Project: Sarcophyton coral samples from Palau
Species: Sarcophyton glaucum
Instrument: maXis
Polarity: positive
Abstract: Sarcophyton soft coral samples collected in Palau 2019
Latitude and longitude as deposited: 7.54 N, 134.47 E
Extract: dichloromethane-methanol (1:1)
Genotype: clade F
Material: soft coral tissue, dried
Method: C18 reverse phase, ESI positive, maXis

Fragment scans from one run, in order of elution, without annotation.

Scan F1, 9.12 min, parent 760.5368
+++ above 50% of base peak: 760.5361. + below 15%: 184.0515 231.9279 346.2624 347.2654 349.1884 480.2917 507.1652 580.4648 598.4796 599.4775 689.4932 757.5748 758.5773.

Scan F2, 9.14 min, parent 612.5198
+++ above 50% of base peak: 612.5196. ++ 15-50%: 84.9937 297.1935. + below 15%: 81.0349 83.0512 85.0666 95.0524 97.0693 111.0863 121.0724 135.0887 144.0760 153.1378 177.1418 195.1536 239.2193 257.2324 298.1982 333.1931 355.1785 356.2713 610.4992.

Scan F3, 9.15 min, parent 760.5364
+++ above 50% of base peak: 760.5353. ++ 15-50%: 184.0516. + below 15%: 124.9716 196.0525 346.2613 349.1884 350.1949 367.3095 507.1637 509.1751 518.4885 544.3925 598.4865 689.4880 757.4648 757.5792 758.5770.

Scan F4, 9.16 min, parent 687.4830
+++ above 50% of base peak: 687.4832. + below 15%: 169.9714 223.0461 350.2992 354.2017 355.0619 356.0625 359.0182 360.0197 369.1972 371.2106 374.2918 432.3108 438.2981 569.4502 624.4990 625.5071 627.4642 628.4715 629.4696 684.4522 685.4576.

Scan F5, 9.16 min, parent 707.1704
+++ above 50% of base peak: 707.1704. ++ 15-50%: 184.0518. + below 15%: 223.0462 286.9939 300.0467 301.0460 302.0475 355.0585 356.0564 357.0605 361.0143 390.2919 431.0834 454.2907 468.2809 646.5395 647.5441 703.4838 704.3986 704.4920 704.5754 705.4861.

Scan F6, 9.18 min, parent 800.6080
+++ above 50% of base peak: 184.0514 800.6055. ++ 15-50%: 104.0756. + below 15%: 132.0742 185.0566 656.5616 745.4811 797.6304 798.5400 798.6353.

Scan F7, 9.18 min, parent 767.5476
+++ above 50% of base peak: 184.0517. ++ 15-50%: 625.5200 767.5447. + below 15%: 185.0539 211.8972 321.3049 339.2826 361.2631 507.1644 508.1676 509.1783 626.5241 711.3987 729.4063 764.5074 765.5245.

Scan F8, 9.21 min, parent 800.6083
+++ above 50% of base peak: 184.0517 800.6077. + below 15%: 104.0756 124.9714 132.0748 185.0553 745.4867 797.6285 798.5292 798.6323.

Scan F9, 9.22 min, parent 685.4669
+++ above 50% of base peak: 685.4664. ++ 15-50%: 369.1954. + below 15%: 169.0793 213.1096 297.1736 329.2006 343.1768 370.1985 371.2016 387.2067 429.2192 430.2214 625.4432 626.4482 627.4492.

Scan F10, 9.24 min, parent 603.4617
+++ above 50% of base peak: 197.0758 213.1087 279.1605 297.1719 329.2000. ++ 15-50%: 169.0778 171.0936 185.0744 187.0906 195.0960 223.0938 231.1201 237.1470 245.1368 253.1429 261.1494 280.1640 298.1772 311.1887 315.1849 330.2045 347.2113.

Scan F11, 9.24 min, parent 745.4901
+++ above 50% of base peak: 184.0516 745.4889. ++ 15-50%: 497.3065 685.4670. + below 15%: 185.0557 313.2601 489.2433 490.2518 498.3022 686.4677 687.4828.

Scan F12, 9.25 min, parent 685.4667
+++ above 50% of base peak: 685.4664. ++ 15-50%: 369.1953. + below 15%: 137.0697 189.1064 213.1098 231.1208 297.1720 329.2014 370.1991 371.2023 387.2076 429.2189 430.2227 625.4450 626.4486.

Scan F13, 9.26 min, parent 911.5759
+++ above 50% of base peak: 911.5754. + below 15%: 104.0759 132.0735 313.2597 314.2654 471.2348 515.2609 518.3384 655.3318 656.3374 659.3613 660.3651 685.4712 749.5222 750.5364.

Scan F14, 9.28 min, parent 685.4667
+++ above 50% of base peak: 685.4666. ++ 15-50%: 369.1953. + below 15%: 213.1088 231.1215 297.1729 329.1992 343.1782 370.1990 371.2032 387.2069 388.2109 429.2194 430.2236 625.4443 626.4489.

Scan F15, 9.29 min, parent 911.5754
+++ above 50% of base peak: 911.5746. ++ 15-50%: 471.2349 518.3459 527.2956. + below 15%: 104.0757 184.0507 259.1537 314.0890 415.1707 515.2609 519.3480 536.3549 581.2338 619.2896 637.2946 655.3288 659.3605 675.3511 685.4658 686.4749 693.3600 731.4130.

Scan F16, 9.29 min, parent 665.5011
+++ above 50% of base peak: 147.9879 197.0752 213.1081 279.1610 297.1727 329.2003 540.4738 558.4839 665.4994. ++ 15-50%: 129.9750 169.0780 185.0756 195.0967 245.1385 253.1428 311.1883 315.1837 330.2041 347.2116 538.5168 541.4743 559.4885.

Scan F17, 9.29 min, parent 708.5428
+++ above 50% of base peak: 184.0515. ++ 15-50%: 137.0323 175.0517 185.0543 213.1076 276.2532 279.1613 308.1398 329.2021 347.2172 361.2617 390.2892 454.2923 646.5320 647.5317 705.4998 705.5779 706.5233 706.5887. + below 15%: 123.0881 260.1242 297.1656.

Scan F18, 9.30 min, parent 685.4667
+++ above 50% of base peak: 685.4662. ++ 15-50%: 369.1954. + below 15%: 85.0299 137.0689 213.1089 231.1210 297.1709 303.1837 329.2005 343.1772 350.2940 370.1978 371.2037 387.2069 429.2189 430.2215 431.2228 625.4451 626.4479 627.4521.

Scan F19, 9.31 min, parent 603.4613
+++ above 50% of base peak: 225.0588 493.2747 545.3804. ++ 15-50%: 161.0359 169.0786 195.0963 197.0749 207.0455 213.1075 231.1193 253.1418 279.1614 297.1718 329.2003 433.2499 494.2761 601.4540. + below 15%: 171.0932 185.0741 187.0911 311.1872 546.3835.

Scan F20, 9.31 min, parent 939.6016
+++ above 50% of base peak: 939.6004. + below 15%: 419.2507 481.2523 518.4929 528.3046 529.3110 573.1977 605.4044 627.2144 628.2051 645.2247 681.5896 687.4802 771.4863 774.5502 775.5546 776.5548 877.5106 878.5236 936.6201 937.5900 937.7884.

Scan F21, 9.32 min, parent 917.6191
+++ above 50% of base peak: 415.1685 471.2328 527.2980 774.5508 914.6207. ++ 15-50%: 416.1733 472.2378 518.3484 519.3488 528.2999 563.2250 581.2378 619.2878 637.3027 639.2828 675.3522 731.4143 775.5552 915.6221. + below 15%: 314.0902 536.3618 885.5705.

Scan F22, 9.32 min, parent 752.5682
+++ above 50% of base peak: 257.2108 280.2498 554.4916. ++ 15-50%: 179.1577 258.2140 274.2387 275.2241 281.2537 292.2502 376.3139 394.3246 536.4807 555.4960 572.5034 573.5057. + below 15%: 81.0344 95.0527 123.0876 145.0754 173.1090 245.2099 750.5543.

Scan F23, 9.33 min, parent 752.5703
+++ above 50% of base peak: 257.2112 274.2388 280.2499 554.4915. ++ 15-50%: 81.0341 95.0528 179.1575 258.2142 275.2239 281.2536 292.2496 376.3136 394.3235 536.4803 555.4937 572.5018 573.5051. + below 15%: 109.0702 145.0753 159.0928 245.2105 263.2224.

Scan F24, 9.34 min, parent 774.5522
+++ above 50% of base peak: 774.5521. + below 15%: 184.0516 185.0545 346.2626 347.2643 494.3029 612.4966 613.4991.

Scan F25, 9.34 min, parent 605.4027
+++ above 50% of base peak: 605.4023. ++ 15-50%: 225.0583 545.3792. + below 15%: 161.0346 179.0483 189.0337 197.0619 207.0451 208.0502 226.0631 281.1276 299.1378 321.1204 433.2498 434.2552 490.3134 493.2740 494.2780 546.3840 547.3859 602.4387 603.4432.

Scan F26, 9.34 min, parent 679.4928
+++ above 50% of base peak: 679.4922. ++ 15-50%: 451.2772 677.4788. + below 15%: 161.1084 162.0041 163.0506 177.0687 184.0492 189.0712 201.1424 297.1739 341.1970 369.2018 373.2231 419.2440 420.2439 449.2639 450.2629 452.2776 542.4945 616.4660 676.4825.

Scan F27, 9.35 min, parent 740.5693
+++ above 50% of base peak: 184.0518 260.2228. ++ 15-50%: 243.1945 300.2755 396.3381 560.5007 737.5085. + below 15%: 95.0523 133.0748 159.0923 231.1938 244.1983 248.2208 261.2280 278.2343 279.2378 301.2814 361.2654 364.3099 542.4900 723.5595 738.5193.

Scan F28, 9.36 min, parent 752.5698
+++ above 50% of base peak: 257.2109 274.2390 280.2501 554.4924. ++ 15-50%: 81.0345 95.0526 159.0925 179.1573 275.2240 281.2532 292.2515 376.3129 394.3243 536.4789 555.4955 572.5029. + below 15%: 109.0704 145.0750 231.1946 245.2108 258.2154 573.5022.

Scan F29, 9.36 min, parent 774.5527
+++ above 50% of base peak: 774.5520. ++ 15-50%: 184.0515. + below 15%: 185.0549 346.2610 387.2814 494.3044 612.4980 613.5015 771.5180 772.5369 772.6304.

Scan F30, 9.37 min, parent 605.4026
+++ above 50% of base peak: 605.4041. ++ 15-50%: 225.0575 545.3792 602.4398 603.4413. + below 15%: 161.0338 179.0497 189.0357 207.0463 208.0490 226.0612 321.1198 433.2534 434.2562 489.3168 490.3131 491.3116 493.2740 494.2747 501.3163 546.3833 573.4139.

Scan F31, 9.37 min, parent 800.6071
+++ above 50% of base peak: 184.0516 800.6072. + below 15%: 104.0755 132.0748 185.0551 797.6295 798.6367.

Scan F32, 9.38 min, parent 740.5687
+++ above 50% of base peak: 184.0521. ++ 15-50%: 737.5099 738.5233. + below 15%: 243.1954 260.2210 361.2646 362.2663 451.2772 560.5052 587.4706 603.5374 679.4689.

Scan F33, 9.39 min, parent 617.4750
+++ above 50% of base peak: 617.4750. ++ 15-50%: 540.0045. + below 15%: 289.9286 331.9439 333.9377 351.9500 353.9478 359.2119 361.2254 393.9635 413.9693 415.9668 455.9858 457.9784 475.9898 477.9850 557.4539 558.0133 558.4577 614.4490 614.5266 615.4609.

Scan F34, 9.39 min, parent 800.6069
+++ above 50% of base peak: 184.0515 800.6063. + below 15%: 104.0752 132.0744 185.0547 497.3873 797.5186 797.6285 798.6322.

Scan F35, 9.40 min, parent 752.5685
+++ above 50% of base peak: 361.2651 613.5556 687.4815. ++ 15-50%: 81.0345 123.0897 163.1233 184.0513 257.2124 274.2384 275.2259 280.2506 349.1952 362.2670 392.2876 394.3217 554.4998 572.4954 611.5369 614.5575 749.5234 750.5466 752.5575.

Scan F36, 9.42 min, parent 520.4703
+++ above 50% of base peak: 253.0270 309.0941 365.1590. ++ 15-50%: 93.0368 121.0716 137.1066 254.0314 268.2815 280.2479 366.1653 500.4821 518.3838 518.4891. + below 15%: 123.0489 123.0882 135.0902 310.0947 379.6537 407.2312 502.4930 517.3588 517.4188.

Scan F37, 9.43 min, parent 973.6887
+++ above 50% of base peak: 497.3929. ++ 15-50%: 498.3960 499.2713. + below 15%: 499.4007 500.2752.

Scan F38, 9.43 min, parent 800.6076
+++ above 50% of base peak: 184.0518 800.6074. + below 15%: 104.0757 132.0742 185.0547 797.5254 797.6257 798.5303 798.6343.

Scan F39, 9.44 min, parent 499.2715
+++ above 50% of base peak: 497.3923 499.2710. + below 15%: 181.0272.

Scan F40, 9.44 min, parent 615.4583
+++ above 50% of base peak: 359.2110 615.4595. ++ 15-50%: 299.1845 360.2144 612.5197. + below 15%: 84.9947 297.1953 300.1887 361.2206 555.4392 556.4414 613.4478 613.5225.

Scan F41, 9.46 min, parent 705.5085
+++ above 50% of base peak: 703.4916 705.5088. ++ 15-50%: 451.2751. + below 15%: 121.0732 124.0133 131.0575 135.0907 137.0354 147.0881 184.0517 311.2539 329.2005 361.2637 377.2081 449.2571 450.2621 452.2809 453.2918 557.4479 631.4260 701.4813 702.4905.

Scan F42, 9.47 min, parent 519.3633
+++ above 50% of base peak: 519.3632. ++ 15-50%: 407.2320 517.3815. + below 15%: 121.0706 237.1284 280.2523 295.1072 408.2378 500.4805 501.4833.

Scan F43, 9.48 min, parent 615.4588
+++ above 50% of base peak: 359.2117 612.5165 615.4596. ++ 15-50%: 297.1928 299.1858 360.2123 613.4459 613.5201. + below 15%: 84.9949 135.0890 147.0928 159.0919 279.1635 357.1986 361.2217 411.2365 553.4224 555.4387 556.4427 557.4459 558.4692 612.4291.

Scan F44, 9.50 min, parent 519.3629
+++ above 50% of base peak: 517.3831. ++ 15-50%: 519.3652. + below 15%: 237.1294 280.2530 407.2360 500.4770.

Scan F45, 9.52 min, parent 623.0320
+++ above 50% of base peak: 540.0032 623.0319. ++ 15-50%: 393.9633 455.9835 475.9890 477.9853 558.0148. + below 15%: 289.9305 290.9135 291.9251 331.9439 351.9503 353.9461 369.1934 395.9588 413.9692 415.9658 457.9759 478.9827 541.0060.

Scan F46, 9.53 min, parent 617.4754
+++ above 50% of base peak: 617.4750. ++ 15-50%: 540.0029 557.4534 614.4382 615.4463. + below 15%: 289.9307 301.2003 331.9440 351.9496 359.2107 361.2262 362.2312 393.9619 413.9725 415.9647 455.9811 475.9909 477.9859 502.3111 503.3205 558.0159 558.4569.

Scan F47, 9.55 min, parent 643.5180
+++ above 50% of base peak: 262.2380 500.4791 518.4904. ++ 15-50%: 280.2496 501.4834 502.4922 519.4935 520.5022. + below 15%: 95.0521 119.0568 133.0745 245.2116 256.2468 263.2415 264.2538 281.2538 334.3004 355.1784 385.1896 625.5048 640.4474 641.4452.

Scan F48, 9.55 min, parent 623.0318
+++ above 50% of base peak: 540.0035 623.0319. ++ 15-50%: 369.1956 393.9635 455.9814 475.9892 477.9844 558.0145. + below 15%: 289.9280 331.9440 351.9502 353.9467 413.9703 415.9686 457.9783 541.0056.

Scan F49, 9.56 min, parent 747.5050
+++ above 50% of base peak: 747.5052. ++ 15-50%: 184.0517 497.3047. + below 15%: 185.0541 313.2601 491.2571 492.2595 498.3089 499.3134 603.5354 744.5958 745.5962.

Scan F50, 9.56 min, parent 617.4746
+++ above 50% of base peak: 540.0046 617.4750. ++ 15-50%: 393.9620 413.9695 455.9825 475.9901 477.9842 557.4532 558.0164 614.4391 615.4472. + below 15%: 289.9291 301.2024 331.9423 351.9526 359.2091 361.2269 415.9659 457.9781 502.3110 503.3156 558.4551.

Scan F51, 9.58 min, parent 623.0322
+++ above 50% of base peak: 540.0035 623.0316. ++ 15-50%: 369.1945 393.9623 475.9902 477.9861 558.0148. + below 15%: 269.9224 289.9319 291.9258 329.9456 331.9429 351.9497 353.9450 370.1965 413.9697 415.9666 455.9824 457.9797 478.9758 541.0078.

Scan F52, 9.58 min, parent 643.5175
+++ above 50% of base peak: 262.2374 500.4793 518.4902. ++ 15-50%: 280.2502 501.4829 502.4939 519.4929 520.5047. + below 15%: 133.0734 245.2094 256.2466 263.2404 264.2528 281.2545 334.3018 337.1675 503.4973 521.5067 625.5059 640.4510 641.4291.

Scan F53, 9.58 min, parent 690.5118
+++ above 50% of base peak: 690.5117. ++ 15-50%: 374.2940 438.2964 626.5114. + below 15%: 152.0435 275.1840 375.2986 376.3127 439.2978 440.3009 627.5153 628.5186 675.4913 687.4828 688.4889.

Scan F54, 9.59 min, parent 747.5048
+++ above 50% of base peak: 184.0517 747.5032. + below 15%: 185.0543 353.2953 491.2572 497.3063 603.5360 604.5354 744.5900 745.5825.

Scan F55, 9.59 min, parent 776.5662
+++ above 50% of base peak: 184.0520 385.2662. ++ 15-50%: 386.2691 773.5256 774.5305 776.5678. + below 15%: 95.0526 163.9839 185.0562 294.3015 307.2834 354.2683 387.2760 392.2852 393.2882 431.2492 518.4942 629.4700 635.5353 718.4823 773.6108 774.6376.

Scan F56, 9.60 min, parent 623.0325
+++ above 50% of base peak: 540.0038 623.0319. ++ 15-50%: 369.1951 393.9642 455.9821 475.9896 477.9853 558.0164. + below 15%: 125.9630 287.9354 289.9290 290.9134 291.9264 331.9439 351.9515 370.1984 413.9706 415.9662 457.9787 541.0071.

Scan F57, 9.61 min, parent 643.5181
+++ above 50% of base peak: 262.2391 500.4800 518.4904. ++ 15-50%: 280.2500 501.4837 502.4919 519.4935 520.5015. + below 15%: 95.0526 245.2110 256.2500 263.2405 264.2544 265.2569 281.2542 334.3017 356.1850 503.5010 521.5091 625.5058 640.4512 641.4396.

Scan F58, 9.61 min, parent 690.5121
+++ above 50% of base peak: 690.5117. ++ 15-50%: 374.2949 438.2944 451.2785 626.5131 687.4859. + below 15%: 166.0598 169.9744 184.0499 275.1829 326.2653 375.3002 385.2317 439.3013 440.2890 449.2677 452.2808 627.5148 628.5134 631.4867 687.5545 688.4869.

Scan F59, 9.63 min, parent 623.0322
+++ above 50% of base peak: 369.1949 540.0031 623.0313. ++ 15-50%: 393.9626 475.9884 477.9850 558.0156. + below 15%: 269.9212 289.9300 331.9429 351.9499 353.9448 370.1981 395.9575 413.9687 415.9649 455.9822 457.9789 478.9831 541.0059.

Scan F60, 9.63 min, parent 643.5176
+++ above 50% of base peak: 262.2378 500.4797 518.4904. ++ 15-50%: 280.2496 501.4825 502.4917 519.4935 520.5030 640.4482. + below 15%: 95.0526 97.0692 109.0691 256.2476 263.2417 264.2546 334.3009 353.1968 354.2019 503.4938 521.5079 625.5057 641.4470.

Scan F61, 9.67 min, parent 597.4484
+++ above 50% of base peak: 597.4478. ++ 15-50%: 339.1833 595.4324. + below 15%: 145.0748 173.1054 277.1650 285.2090 323.1901 327.2179 337.1616 340.1873 341.1967 342.2035 343.1700 343.2135 345.2298 346.2349 537.4241 538.4286 553.4486 594.4248 595.3774.

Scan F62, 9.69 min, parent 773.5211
+++ above 50% of base peak: 773.5204. ++ 15-50%: 184.0521 497.3040. + below 15%: 163.9850 185.0566 223.0453 284.9969 294.3002 299.0486 313.2613 355.0595 356.0601 359.0194 371.0919 385.2664 386.2717 392.2848 429.0804 498.3078 517.2736 518.2747 771.5972.

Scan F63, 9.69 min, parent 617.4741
+++ above 50% of base peak: 617.4747. ++ 15-50%: 361.2256 477.9846 540.0041 557.4547 615.4608. + below 15%: 289.9298 301.2015 331.9410 351.9496 353.9439 359.2116 362.2285 393.9612 413.9684 415.9677 455.9825 457.9763 475.9904 558.0173 558.4566 614.4435.
